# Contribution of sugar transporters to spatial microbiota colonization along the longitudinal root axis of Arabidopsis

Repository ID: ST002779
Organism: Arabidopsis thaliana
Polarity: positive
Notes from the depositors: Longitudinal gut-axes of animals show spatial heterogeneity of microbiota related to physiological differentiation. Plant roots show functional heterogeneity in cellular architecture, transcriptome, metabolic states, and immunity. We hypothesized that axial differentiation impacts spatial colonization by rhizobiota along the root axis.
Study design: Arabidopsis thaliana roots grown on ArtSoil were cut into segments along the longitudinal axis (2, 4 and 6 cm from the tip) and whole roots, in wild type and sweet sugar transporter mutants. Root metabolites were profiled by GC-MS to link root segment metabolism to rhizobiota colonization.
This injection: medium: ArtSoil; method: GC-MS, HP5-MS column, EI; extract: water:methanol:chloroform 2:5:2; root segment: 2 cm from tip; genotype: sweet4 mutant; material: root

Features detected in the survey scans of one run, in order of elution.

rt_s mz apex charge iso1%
546 431.1 5.8e3 1 27
546 116.0 4.5e3 - -
546 240.0 2.0e3 1 21
546 101.0 1.9e3 - -
548 85.1 1.2e4 - -
548 71.1 1.6e4 - -
548 113.1 6.6e3 - -
548 99.1 3.7e3 - -
548 84.1 3.6e3 - -
548 83.1 2.9e3 - -
548 185.0 2.0e3 - -
549 70.1 3.3e3 - -
549 155.1 2.6e3 - -
549 203.1 2.4e3 - -
549 254.1 3.3e3 - -
549 180.0 2.5e3 1 23
553 183.0 2.2e3 - -
554 71.1 5.1e3 - -
554 85.1 3.3e3 - -
556 129.0 2.2e3 - -
556 100.1 5.4e3 - -
556 186.0 3.0e3 1 17
556 227.1 1.2e4 1 14
556 202.0 2.8e3 - -
556 179.0 2.1e3 - -
557 130.0 1.5e4 - -
557 204.1 4.3e3 - -
557 163.1 2.1e3 - -
557 131.0 1.3e4 - -
557 217.0 1.0e4 1 23
557 175.0 6.7e3 1 19
557 116.0 6.2e3 - -
557 221.0 4.6e3 - -
557 135.0 4.1e3 - -
557 219.0 3.4e3 - -
557 132.0 2.7e3 - -
557 115.0 2.4e3 - -
557 322.1 2.2e3 1 31
557 87.0 2.2e3 - -
557 143.0 2.2e3 - -
557 101.0 1.0e4 - -
557 89.0 3.0e3 - -
557 61.0 1.8e3 - -
558 222.0 2.6e3 - -
559 174.1 3.6e3 - -
559 227.0 1.8e3 1 19
560 184.0 1.8e4 1 11
560 86.0 3.1e3 - -
560 285.1 6.3e3 1 22
561 113.0 3.4e3 - -
561 241.1 1.2e4 1 18
561 255.1 7.0e3 - -
561 99.0 6.3e3 - -
561 256.1 6.1e3 - -
561 257.0 2.3e3 - -
562 133.0 5.2e3 - -
562 83.0 2.1e3 - -
563 143.0 8.5e3 1 15
563 115.0 4.0e3 - -
563 217.0 2.5e3 - -
563 154.9 2.2e3 - -
563 157.0 1.9e3 - -
565 103.0 6.3e3 - -
567 221.1 8.5e3 1 26
567 281.0 4.6e3 - -
567 355.1 3.7e3 1 35
567 267.0 4.2e3 - -
567 443.1 3.5e3 1 45
568 217.1 3.4e3 - -
569 225.1 2.0e3 1 26
570 119.0 2.3e3 - -
571 132.0 1.1e4 - -
571 171.1 3.2e3 - -
571 61.0 2.2e3 - -
571 185.0 1.9e3 - -
571 96.1 1.7e4 - -
571 70.1 1.5e4 - -
571 67.1 8.4e3 - -
571 81.1 7.3e3 - -
571 86.0 5.0e3 - -
571 187.1 2.9e3 1 19
571 141.1 2.6e3 - -
571 101.0 2.2e3 - -
571 153.1 2.2e3 - -
571 110.1 1.6e4 - -
571 95.1 1.6e4 - -
571 82.1 1.2e4 - -
571 157.1 8.0e3 1 18
571 68.1 2.7e3 - -
571 143.0 2.1e3 - -
573 257.0 1.9e3 - -
573 256.1 5.9e3 - -
573 255.1 2.2e3 - -
576 193.1 1.0e4 1 18
576 119.0 8.2e3 1 14
576 89.0 3.3e3 - -
576 87.0 2.5e3 - -
576 117.0 1.5e4 - -
576 132.0 1.3e4 - -
576 114.0 1.3e4 - -
576 101.0 1.2e4 - -
576 190.1 1.1e4 - -
576 103.0 1.1e4 1 14
576 115.0 8.3e3 - -
576 72.1 7.7e3 - -
576 174.0 6.5e3 - -
576 191.0 6.0e3 - -
576 163.1 5.6e3 1 19
576 172.0 5.4e3 - -
576 146.1 5.1e3 - -
576 102.0 4.8e3 - -
576 208.0 4.3e3 - -
576 144.0 4.2e3 - -
576 70.0 3.6e3 - -
576 91.0 3.5e3 - -
576 118.0 3.4e3 - -
576 86.0 3.1e3 - -
576 88.0 3.0e3 - -
576 158.0 2.8e3 - -
576 175.0 2.5e3 - -
576 61.0 2.4e3 - -
576 202.1 2.4e3 - -
576 129.0 1.9e3 - -
576 142.0 1.8e3 - -
576 131.0 1.4e4 - -
576 217.1 7.6e3 - -
576 85.0 3.6e3 - -
576 135.0 3.1e3 - -
576 173.0 2.6e3 - -
576 113.0 2.1e3 - -
576 143.0 1.9e3 - -
579 84.0 2.0e3 - -
579 230.1 4.3e3 1 25
579 221.1 2.4e3 - -
580 129.1 2.7e3 - -
583 202.0 2.1e3 - -
583 102.0 1.9e3 - -
585 101.0 2.5e3 - -
586 247.0 2.6e3 1 27
586 217.0 1.8e3 - -
586 116.0 2.0e3 - -
588 240.0 5.3e3 1 29
589 221.0 3.1e3 1 23
589 306.1 1.3e4 1 34
589 143.1 7.0e3 - -
589 233.1 6.9e3 - -
589 116.0 4.4e3 - -
589 245.1 2.3e3 1 25
589 144.0 1.9e3 - -
589 234.1 7.5e3 1 27
590 111.1 4.5e3 - -
590 145.1 1.1e4 - -
590 219.0 2.2e3 - -
590 303.1 2.0e3 1 22
593 171.0 4.4e3 - -
594 230.1 4.4e3 - -
594 115.0 4.0e3 - -
594 159.0 2.9e3 - -
594 116.0 2.2e3 - -
594 100.1 1.8e4 - -
594 129.0 1.7e4 - -
594 293.1 1.6e4 1 31
594 131.0 1.5e4 - -
594 203.1 1.4e4 - -
594 130.0 1.4e4 - -
594 202.1 1.2e4 - -
594 320.1 1.1e4 1 33
594 133.0 1.1e4 - -
594 132.0 8.6e3 - -
594 102.0 6.2e3 - -
594 204.0 5.3e3 - -
594 114.1 5.3e3 - -
594 103.0 4.4e3 - -
594 172.0 3.2e3 - -
594 186.0 2.9e3 - -
594 174.0 2.6e3 - -
594 158.0 2.3e3 - -
594 205.0 2.3e3 - -
594 160.0 2.2e3 - -
594 216.1 1.9e3 - -
594 188.0 1.9e3 - -
594 72.1 8.7e3 - -
594 191.0 4.1e3 - -
594 217.1 2.8e3 - -
594 168.0 2.7e3 - -
594 82.0 2.5e3 - -
594 231.0 2.1e3 - -
594 99.1 1.7e4 - -
594 84.1 1.0e4 - -
595 70.1 1.4e4 - -
595 198.2 1.0e4 1 24
595 113.1 9.5e3 - -
595 98.1 8.5e3 - -
595 83.1 8.5e3 - -
595 126.1 8.3e3 - -
595 112.1 8.0e3 - -
595 97.1 7.1e3 - -
595 141.1 6.5e3 - -
595 155.1 5.3e3 - -
595 140.1 4.8e3 - -
595 154.1 3.6e3 - -
595 169.1 2.6e3 - -
595 66.9 2.5e3 - -
595 111.1 2.4e3 - -
595 173.0 2.3e3 - -
595 96.1 2.2e3 - -
595 228.1 7.1e3 1 19
595 157.0 3.3e3 - -
595 89.0 4.3e3 - -
596 142.1 3.4e3 - -
597 174.1 6.5e3 1 20
598 128.0 2.9e3 - -
598 228.1 2.2e3 - -
599 231.1 2.2e3 1 24
599 156.0 3.4e3 - -
599 181.1 3.3e3 - -
599 153.0 2.7e3 - -
599 238.0 2.4e3 - -
599 283.1 6.2e3 1 23
599 337.1 3.8e3 1 34
600 158.0 3.5e3 - -
600 281.0 1.0e4 1 26
600 266.9 5.4e3 - -
600 261.1 5.3e3 1 25
600 355.0 5.2e3 - -
600 191.0 3.4e3 1 24
600 443.1 2.4e3 - -
600 267.9 2.1e3 - -
600 356.0 2.5e3 - -
600 97.0 2.5e3 - -
600 239.1 5.3e3 - -
600 254.1 4.0e3 - -
601 146.1 3.9e3 - -
602 72.1 9.7e3 - -
602 114.1 7.1e3 - -
602 145.1 1.3e4 - -
602 111.1 5.6e3 - -
602 143.0 5.4e3 - -
602 128.1 5.0e3 - -
602 103.0 4.6e3 - -
602 95.0 2.5e3 - -
602 219.0 2.1e3 - -
602 303.1 2.4e3 1 24
603 243.0 2.5e3 - -
603 100.0 2.4e3 - -
604 139.0 2.3e3 - -
604 181.0 2.3e3 - -
604 337.1 2.0e3 1 21
604 283.1 2.0e3 1 29
604 102.0 3.0e3 - -
604 220.1 1.2e4 1 22
604 154.1 2.8e3 - -
604 275.1 2.2e3 1 26
605 129.1 6.5e3 - -
605 141.0 4.5e3 - -
605 83.0 2.1e3 - -
605 159.0 3.7e3 - -
608 143.0 3.1e3 - -
608 97.0 2.7e3 - -
608 141.0 2.3e3 - -
609 103.0 1.3e4 1 14
609 129.0 2.7e3 - -
609 219.1 7.7e3 - -
609 220.1 2.5e3 - -
609 229.0 2.4e3 1 23
609 85.1 2.8e3 - -
610 114.1 5.2e3 - -
612 299.0 2.3e3 1 26
612 373.1 1.4e4 1 33
613 129.0 3.1e3 - -
613 185.1 1.8e3 - -
613 245.0 1.1e4 1 21
613 234.1 6.3e3 1 18
613 100.0 4.9e3 - -
613 146.0 4.3e3 - -
613 144.0 4.3e3 - -
613 118.0 4.1e3 - -
613 202.0 3.7e3 1 20
613 220.1 3.4e3 - -
613 132.0 3.3e3 - -
613 159.1 3.3e3 - -
613 262.1 2.9e3 1 26
613 70.0 2.9e3 - -
613 128.0 2.7e3 - -
613 61.0 2.3e3 - -
613 118.9 1.9e3 - -
614 102.0 4.6e3 - -
615 125.0 2.4e3 - -
615 218.0 3.6e3 1 22
615 258.1 1.8e3 1 20
616 228.0 3.3e3 1 26
617 174.1 3.6e3 - -
617 248.1 3.1e3 - -
620 129.0 2.3e3 - -
620 185.1 2.2e3 - -
622 142.0 2.2e3 - -
623 159.1 4.2e3 - -
623 101.0 2.1e3 - -
623 129.0 4.5e3 - -
624 218.1 1.8e4 1 23
624 205.1 2.1e3 - -
624 201.0 2.5e3 1 23
626 257.1 4.7e3 - -
627 142.0 4.3e3 - -
627 85.1 2.8e3 - -
628 243.1 1.6e4 1 19
629 191.0 1.9e3 - -
629 156.0 2.0e3 - -
629 157.0 1.9e3 - -
630 117.0 7.1e3 - -
630 320.1 2.6e3 1 32
631 229.1 5.7e3 - -
631 132.0 2.3e3 - -
632 218.1 1.1e4 1 25
632 142.0 3.3e3 - -
632 128.0 2.8e3 - -
633 71.1 4.5e3 - -
633 99.0 1.9e3 - -
633 85.1 3.6e3 - -
634 70.0 2.7e3 - -
634 283.1 6.5e3 1 26
634 352.1 3.0e3 1 36
634 195.0 1.8e3 - -
635 224.1 1.0e4 1 22
635 337.1 3.6e3 1 31
635 83.0 2.1e3 - -
635 82.0 2.0e3 - -
635 129.1 7.1e3 - -
635 157.0 4.6e3 1 16
635 111.0 2.4e3 - -
636 252.0 5.3e3 1 25
636 209.0 2.4e3 - -
636 98.0 1.9e3 - -
638 187.1 4.3e3 - -
638 146.1 4.4e3 - -
638 97.1 3.6e3 - -
638 171.0 2.4e3 - -
638 207.0 5.1e3 1 23
638 188.0 2.0e3 - -
638 221.0 3.0e3 1 20
638 262.0 3.0e3 1 30
638 365.1 1.8e3 1 37
638 350.2 1.8e4 1 35
638 160.0 2.4e3 - -
643 255.0 6.0e3 1 29
646 103.1 6.3e3 - -
646 173.0 4.2e3 - -
646 172.0 3.9e3 - -
646 191.0 2.9e3 - -
647 139.0 3.6e3 - -
647 229.1 3.2e3 - -
647 136.0 2.0e3 - -
647 179.0 8.3e3 1 18
647 211.0 7.7e3 1 15
647 253.0 2.7e3 - -
648 247.1 2.6e3 1 23
649 206.0 4.4e3 - -
649 283.1 3.1e3 - -
649 142.0 5.8e3 - -
650 100.0 2.7e3 - -
650 337.1 2.2e3 1 34
650 352.1 2.0e3 - -
652 188.1 2.8e3 - -
652 172.0 3.0e3 - -
653 103.1 5.8e3 - -
653 173.1 4.2e3 - -
653 89.0 2.4e3 - -
653 262.1 4.9e3 - -
653 281.0 1.8e4 1 28
653 415.0 5.7e3 1 37
654 326.9 6.4e3 - -
654 503.1 4.3e3 1 47
654 341.0 3.8e3 - -
654 327.9 2.4e3 - -
654 417.0 1.9e3 1 34
654 399.0 1.9e3 - -
654 271.0 6.7e3 1 19
655 98.0 3.0e3 - -
655 71.1 1.3e4 - -
655 249.0 2.1e3 - -
655 113.0 3.8e3 - -
655 104.0 3.1e3 - -
655 68.0 2.8e3 - -
655 216.1 2.8e3 - -
655 179.0 2.6e3 - -
655 201.0 2.0e3 - -
655 162.0 2.0e3 - -
656 204.1 1.5e4 - -
656 132.0 1.4e4 - -
656 115.0 1.4e4 - -
656 207.0 1.3e4 1 20
656 260.1 1.2e4 1 30
656 99.0 1.1e4 - -
656 151.0 1.1e4 1 13
656 61.0 9.7e3 1 10
656 85.1 8.9e3 - -
656 291.1 7.7e3 - -
656 163.1 6.8e3 - -
656 105.0 6.2e3 - -
656 70.1 6.0e3 - -
